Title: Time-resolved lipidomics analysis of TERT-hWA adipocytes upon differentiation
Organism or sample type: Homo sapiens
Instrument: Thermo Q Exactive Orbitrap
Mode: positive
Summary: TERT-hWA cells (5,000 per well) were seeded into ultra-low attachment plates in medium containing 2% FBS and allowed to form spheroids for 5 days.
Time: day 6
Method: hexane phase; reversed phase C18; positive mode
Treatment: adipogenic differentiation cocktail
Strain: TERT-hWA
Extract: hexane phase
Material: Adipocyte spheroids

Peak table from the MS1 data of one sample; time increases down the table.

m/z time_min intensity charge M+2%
906.2610 15.21 6.0e5 - -
907.2617 15.21 5.9e5 1 41
798.6258 15.71 6.0e5 1 14
803.5806 15.71 4.3e5 1 -
751.6248 15.75 2.9e6 1 15
773.6066 15.75 1.4e6 1 16
796.6826 15.75 1.0e6 1 17
733.6137 15.75 4.2e5 1 -
869.7214 15.80 3.5e5 1 -
864.7661 15.80 2.7e5 1 -
846.2939 15.84 5.5e5 1 63
799.5074 15.84 3.5e5 1 21
778.5779 15.84 3.2e5 1 -
783.5337 15.84 2.6e5 1 -
762.6617 16.02 9.0e5 1 17
767.6171 16.02 8.2e5 1 13
783.5909 16.02 3.0e5 1 19
980.2798 16.11 3.1e5 1 86
710.6306 16.15 4.0e5 1 -
715.5858 16.15 3.5e5 1 -
529.4626 16.24 5.9e5 1 -
669.5440 16.24 3.7e5 1 -
736.6462 16.37 5.6e5 1 -
741.6015 16.37 4.7e5 1 16
724.6461 16.72 3.0e5 1 -
672.6276 16.77 4.9e5 1 11
650.6457 16.77 4.0e5 1 -
836.6564 16.94 4.8e5 1 17
1055.2986 16.94 2.7e5 1 57
840.7082 16.94 2.6e5 1 -
926.6670 16.99 1.2e7 1 24
931.6220 16.99 6.6e6 1 23
954.6977 16.99 4.2e6 1 28
947.5958 16.99 3.8e6 1 30
940.6821 16.99 4.4e5 1 28
1010.7610 16.99 2.8e5 1 35
790.6927 17.12 7.9e6 1 17
795.6478 17.12 5.0e6 1 15
811.6218 17.12 1.5e6 1 19
818.7236 17.12 9.0e5 1 18
764.6771 17.16 2.2e6 1 14
866.7240 17.16 4.6e5 1 -
769.6324 17.21 1.6e6 1 14
871.6795 17.21 3.5e5 1 27
785.6064 17.25 4.5e5 1 20
738.6615 17.25 3.9e5 1 -
743.6169 17.30 3.1e5 1 -
816.7084 17.34 9.5e5 1 -
821.6638 17.34 7.6e5 1 -
837.6376 17.34 2.7e5 1 -
982.7297 17.43 2.7e5 1 26
880.7179 17.48 3.9e5 1 -
885.6726 17.48 3.5e5 1 -
892.7402 17.52 7.6e5 1 -
897.6953 17.52 7.0e5 1 -
847.6797 17.52 5.0e5 1 -
913.6694 17.52 3.4e5 1 23
804.7088 17.65 3.7e5 1 17
809.6640 17.65 3.0e5 1 -
413.2668 17.78 1.9e6 1 -
335.1256 17.83 5.6e5 - -
255.0590 17.83 2.6e5 - -
894.7551 17.92 1.1e6 1 -
899.7110 17.92 1.1e6 1 22
915.6848 17.92 4.1e5 1 25
868.7396 17.96 1.4e6 1 -
873.6950 17.96 1.2e6 1 22
889.6691 17.96 4.8e5 1 -
842.7233 18.09 7.3e5 1 -
818.7236 18.14 3.9e7 1 18
823.6785 18.14 1.7e7 1 16
846.7538 18.14 4.5e6 1 18
839.6522 18.14 4.3e6 1 22
902.8166 18.14 5.3e5 1 20
832.7388 18.14 5.1e5 1 -
891.6679 18.14 3.3e5 1 -
888.8011 18.14 2.7e5 1 -
874.7836 18.14 2.6e5 1 -
982.7282 18.23 7.4e5 1 27
792.7082 18.28 1.9e7 1 16
876.8011 18.28 3.0e5 1 -
797.6633 18.32 8.6e6 1 16
844.7391 18.32 4.8e6 1 -
813.6372 18.32 2.1e6 1 20
849.6946 18.37 2.5e6 1 18
766.6926 18.37 2.1e6 1 14
771.6480 18.37 1.0e6 1 17
873.7727 18.37 3.3e5 - -
865.6695 18.41 6.9e5 1 -
787.6221 18.41 2.8e5 1 -
920.7713 18.55 8.7e5 1 -
925.7266 18.55 6.4e5 1 -
941.7004 18.55 2.6e5 1 36
832.7401 18.64 1.5e6 1 19
837.6953 18.64 9.7e5 1 17
894.7557 18.68 1.4e6 1 -
853.6692 18.68 2.7e5 1 -
899.7110 18.73 1.1e6 1 -
915.6851 18.73 4.7e5 1 -
982.7296 18.73 4.1e5 1 28
806.7245 18.77 1.1e6 1 16
811.6798 18.77 7.5e5 1 17
891.6846 18.77 3.5e5 1 -
1072.7407 18.91 1.9e6 1 33
1077.6958 18.91 6.9e5 1 28
1093.6700 18.91 3.9e5 1 38
1100.7717 18.91 3.8e5 1 34
858.7552 18.91 3.2e5 1 -
922.7860 18.95 1.3e6 1 -
927.7420 18.95 8.9e5 1 25
731.5984 18.95 4.6e5 1 -
943.7160 18.95 3.3e5 1 30
901.7260 19.04 2.0e6 1 21
917.7002 19.04 6.4e5 1 79
1128.8028 19.04 3.1e5 1 -
896.7699 19.08 3.9e6 1 -
870.7541 19.13 3.2e6 1 -
875.7106 19.13 1.2e6 1 -
846.7548 19.17 5.7e7 1 19
851.7096 19.17 1.8e7 1 17
874.7837 19.17 5.1e6 1 19
867.6834 19.17 4.0e6 1 24
1130.8167 19.17 9.3e5 1 36
930.8482 19.17 7.7e5 1 20
916.8333 19.17 4.4e5 1 19
902.8153 19.17 3.8e5 1 -
888.8033 19.17 2.8e5 1 -
849.7700 19.31 4.5e6 1 6
890.8176 19.31 5.8e5 1 19
820.8036 19.31 4.7e5 1 -
820.7395 19.35 8.9e7 1 17
825.6942 19.35 1.9e7 1 17
872.7697 19.35 8.2e6 1 -
841.6680 19.35 4.0e6 1 20
904.8320 19.35 1.1e6 1 25
877.7982 19.35 3.7e5 - -
549.4876 19.35 3.4e5 1 -
877.7257 19.40 2.1e6 1 -
700.6285 19.40 2.6e5 1 -
794.7242 19.44 1.1e7 1 16
893.6992 19.44 5.0e5 1 -
799.6795 19.49 3.6e6 1 16
815.6537 19.49 7.4e5 1 20
948.8023 19.58 4.8e5 1 -
634.8772 19.58 3.1e5 - -
953.7582 19.58 2.7e5 1 -
768.7087 19.63 6.7e5 1 15
773.6643 19.63 3.2e5 1 -
860.7711 19.67 2.2e6 1 21
865.7265 19.71 1.1e6 1 18
881.7004 19.71 3.0e5 1 23
927.7427 19.76 4.8e5 1 -
834.7561 19.85 2.7e6 1 18
839.7114 19.85 1.5e6 1 18
903.7421 19.85 1.4e6 1 -
919.7165 19.85 4.2e5 1 -
855.6855 19.85 4.0e5 1 22
429.2408 19.85 2.9e5 1 -
886.7869 19.89 4.2e5 1 -
569.4340 19.89 3.9e5 1 -
950.8182 19.94 9.0e5 1 -
955.7738 19.94 5.6e5 1 24
813.6958 19.98 4.3e5 1 -
808.7402 20.03 7.1e5 1 23
929.7577 20.07 1.5e6 1 22
945.7319 20.07 4.7e5 1 75
924.8021 20.12 3.2e6 1 -
874.7864 20.16 4.0e7 1 20
879.7415 20.16 1.3e7 1 19
895.7153 20.16 3.1e6 1 25
944.8647 20.16 2.7e5 1 29
902.8142 20.21 2.9e6 1 24
898.7862 20.21 2.2e6 1 -
958.8798 20.21 5.1e5 1 26
905.7564 20.29 1.4e6 1 -
848.7705 20.34 8.7e7 1 18
853.7254 20.34 1.6e7 1 18
900.8009 20.34 6.6e6 1 -
869.6993 20.34 3.2e6 1 21
932.8636 20.34 9.9e5 1 21
921.7148 20.34 5.3e5 1 23
918.8488 20.34 5.3e5 1 18
912.8026 20.34 2.6e5 1 -
354.2856 20.39 5.5e5 1 -
829.7991 20.43 9.3e7 1 16
857.8290 20.43 4.4e6 1 18
913.8916 20.43 1.0e6 1 22
570.5475 20.43 5.7e5 1 -
843.8137 20.43 5.4e5 1 13
899.8760 20.43 5.4e5 1 21
902.7427 20.43 5.2e5 - -
834.7540 20.48 1.4e7 1 17
828.7928 20.48 5.8e6 - -
850.7286 20.48 2.2e6 1 20
833.7479 20.48 9.5e5 - -
885.8602 20.48 4.2e5 1 15
871.8460 20.48 3.1e5 1 -
856.8228 20.48 2.8e5 - -
549.4879 20.48 2.7e5 1 -
822.7557 20.52 2.9e7 1 17
827.7108 20.57 6.6e6 1 19
906.8506 20.57 3.4e5 1 -
843.6844 20.61 1.2e6 1 21
730.5841 20.61 3.2e5 1 -
952.8334 20.66 6.1e5 1 -
888.8022 20.70 2.0e6 1 23
893.7580 20.70 7.2e5 1 22
796.7403 20.75 2.2e6 1 16
801.6958 20.75 9.1e5 1 14
926.8175 20.84 1.4e6 1 -
931.7738 20.84 7.3e5 1 -
862.7871 20.88 2.4e6 1 19
867.7426 20.88 1.2e6 1 19
883.7168 20.88 3.1e5 1 24
837.7746 21.06 6.4e5 1 -
841.7272 21.06 5.2e5 1 16
902.8182 21.20 2.0e7 1 22
907.7732 21.20 8.0e6 1 21
923.7471 21.20 1.8e6 1 26
930.8483 21.20 1.2e6 1 25
933.7887 21.25 3.8e5 1 -
928.8329 21.29 1.0e6 1 -
566.8896 21.29 4.5e5 - -
810.7550 21.29 3.0e5 1 -
905.8325 21.33 1.4e6 1 6
876.8028 21.38 3.4e7 1 20
881.7575 21.38 1.2e7 1 19
897.7314 21.38 2.5e6 1 24
960.8957 21.38 4.2e5 1 29
946.8809 21.38 2.8e5 1 -
954.8488 21.51 4.3e5 1 -
850.7873 21.60 1.7e7 1 18
855.7423 21.60 7.1e6 1 17
871.7163 21.60 1.5e6 1 24
916.8339 21.64 5.7e5 1 -
864.8033 21.73 4.6e5 1 -
824.7721 21.82 2.7e6 1 16
829.7277 21.82 1.4e6 1 17
845.7017 21.82 3.2e5 1 19
890.8185 21.87 7.8e5 1 23
895.7742 21.87 4.5e5 1 18
429.2410 22.05 3.0e5 - -
930.8499 22.09 1.5e6 1 24
935.8056 22.09 9.5e5 1 20
569.4344 22.09 4.8e5 - -
255.0591 22.09 3.0e5 - -
869.7584 22.09 2.9e5 1 -
956.8658 22.23 3.2e5 1 45
391.2848 22.32 7.3e6 1 3
362.9267 22.32 1.3e6 - -
430.9145 22.32 1.1e6 - -
420.8856 22.32 7.5e5 - -
498.9021 22.32 7.1e5 1 -
371.3161 22.32 6.9e5 - -
419.3163 22.32 6.8e5 - -
312.3628 22.32 6.3e5 - -
488.8733 22.32 5.3e5 - -
556.8609 22.32 3.8e5 - -
447.3477 22.32 3.3e5 1 -
361.2226 22.32 3.1e5 1 -
624.8484 22.32 2.9e5 - -
696.6078 22.32 2.7e5 1 -
459.3031 22.32 2.6e5 - -
838.7872 22.32 2.6e5 1 -
369.3522 22.36 7.7e7 1 4
675.6789 22.36 1.6e7 1 12
904.8340 22.36 6.4e6 1 21
680.6342 22.36 2.0e6 1 12
1026.9972 22.36 1.6e6 1 36
674.6727 22.36 9.9e5 - -
294.9393 22.36 7.7e5 - -
386.3786 22.36 6.3e5 1 -
410.8569 22.36 3.2e5 - -
478.8448 22.36 2.6e5 - -
909.7893 22.41 9.4e5 1 22
703.7102 22.41 2.8e5 1 -
378.2492 22.41 2.7e5 - -
283.2635 22.45 4.2e5 - -
297.2427 22.45 2.8e5 1 -
878.8186 22.59 3.3e6 1 21
883.7740 22.63 1.1e6 1 19
852.8031 22.89 6.4e5 1 17
857.7585 22.89 3.4e5 1 18
963.8372 22.94 2.8e5 1 -
958.8818 22.98 4.7e5 1 26
429.2411 23.12 3.2e5 1 -
932.8661 23.30 3.6e5 1 26
569.4343 23.48 4.8e5 - -
906.8518 23.58 3.1e5 1 21
960.8971 24.20 2.6e5 1 25
385.2744 26.95 2.7e5 - -
548.5049 26.99 4.4e6 1 8
452.3953 27.03 2.7e5 - -
384.7727 27.17 5.2e5 1 -
351.5782 27.21 2.9e5 3 -
526.3625 27.25 4.5e5 2 -
331.0025 27.34 6.6e5 - -
492.4058 27.34 4.4e5 - -
273.1850 27.34 2.6e5 - -
424.3640 27.43 3.1e5 - -
284.2952 27.52 2.9e5 - -
351.2436 27.56 4.4e5 - -
288.9557 27.74 3.6e5 - -
313.1930 27.78 6.1e5 - -
545.3402 27.78 4.2e5 - -
408.3691 27.78 2.8e5 - -
279.1595 27.83 6.3e6 1 -
327.0785 27.83 9.4e5 - -
271.1462 27.83 4.8e5 - -
251.0472 27.83 3.4e5 - -
313.1438 27.87 2.3e6 1 -
329.0055 27.87 2.0e6 - -
286.9586 27.87 1.1e6 - -
369.1256 27.92 5.0e5 - -
267.1724 27.92 3.2e5 - -
331.2029 27.92 3.0e5 - -
259.1908 27.96 5.3e5 - -
526.4325 28.00 3.4e5 - -
287.2221 28.18 4.8e5 - -
277.1287 28.22 4.4e5 - -
482.4061 28.53 4.4e5 - -
284.9616 28.62 1.1e6 - -
304.2487 28.62 9.0e5 1 -
251.1857 28.62 8.2e5 - -
327.0085 28.67 2.1e6 - -
438.3797 29.11 5.2e5 - -
330.2196 29.46 2.8e5 - -
554.4635 30.70 3.1e5 - -
267.1958 30.74 3.1e5 - -
553.4602 31.27 8.2e5 - -
393.2984 31.67 2.7e5 - -
441.2984 31.76 3.2e5 - -
383.2047 31.89 4.7e5 - -
302.1449 31.98 3.8e5 - -
309.2041 32.03 2.8e5 - -
413.2669 32.07 3.0e6 - -
284.9105 32.16 3.1e5 - -
414.2705 32.34 8.2e5 - -
301.1415 32.47 2.0e6 - -
335.1258 32.51 8.6e5 - -
340.9292 32.56 5.1e5 1 -
272.9418 32.56 3.7e5 - -
420.8856 32.60 1.1e6 - -
352.8980 32.60 8.9e5 - -
488.8733 32.60 8.4e5 - -
273.1676 32.60 7.6e5 1 -
556.8609 32.60 7.0e5 - -
692.8356 32.60 6.0e5 - -
624.8482 32.60 5.7e5 - -
326.3785 32.60 5.5e5 1 -
255.0591 32.60 5.2e5 - -
408.9169 32.60 4.2e5 1 -
760.8231 32.60 4.2e5 - -
299.1106 32.60 4.0e5 - -
447.9048 32.60 3.8e5 - -
476.9046 32.60 3.7e5 1 -
379.9171 32.60 3.5e5 - -
828.8105 32.60 3.4e5 - -
515.8926 32.60 3.3e5 - -
422.8824 32.60 3.2e5 - -
259.1520 32.60 2.9e5 - -
544.8923 32.60 2.9e5 1 -
354.8949 32.60 2.7e5 - -
583.8801 32.60 2.6e5 - -
765.8378 32.60 2.6e5 - -
362.9266 32.65 1.7e7 1 2
430.9143 32.65 1.7e7 1 3
498.9019 32.65 1.2e7 1 3
566.8894 32.65 8.9e6 1 3
294.9392 32.65 8.6e6 1 -
634.8768 32.65 7.1e6 1 3
702.8643 32.65 6.2e6 1 4
770.8517 32.65 4.9e6 1 5
838.8391 32.65 3.9e6 1 2
906.8268 32.65 2.7e6 1 4
974.8142 32.65 1.9e6 1 4
736.8581 32.65 1.5e6 1 -
1042.8018 32.65 1.5e6 1 -
804.8454 32.65 1.3e6 1 -
668.8706 32.65 1.3e6 - -
872.8328 32.65 1.0e6 1 -
1110.7895 32.65 9.9e5 1 -
940.8205 32.65 8.2e5 - -
1008.8084 32.65 6.2e5 - -
1178.7775 32.65 6.1e5 1 -
600.8834 32.65 5.4e5 - -
1076.7958 32.65 4.5e5 - -
737.3596 32.65 4.1e5 - -
839.3409 32.65 4.0e5 2 -
324.2173 32.65 3.7e5 - -
805.3469 32.65 3.7e5 - -
771.3532 32.65 3.5e5 - -
703.3657 32.65 3.2e5 - -
873.3344 32.65 2.9e5 2 -
1144.7838 32.65 2.8e5 - -
907.3285 32.65 2.7e5 2 -
378.9007 32.69 7.8e5 - -
446.8883 32.69 7.3e5 - -
300.8956 32.69 6.2e5 - -
368.8831 32.69 6.0e5 - -
514.8761 32.69 5.0e5 - -
436.8709 32.69 4.7e5 - -
310.9131 32.69 4.5e5 - -
582.8634 32.69 3.8e5 - -
650.8509 32.69 3.2e5 - -
572.8465 32.69 3.1e5 - -
351.0997 32.69 2.8e5 - -
718.8385 32.69 2.7e5 - -
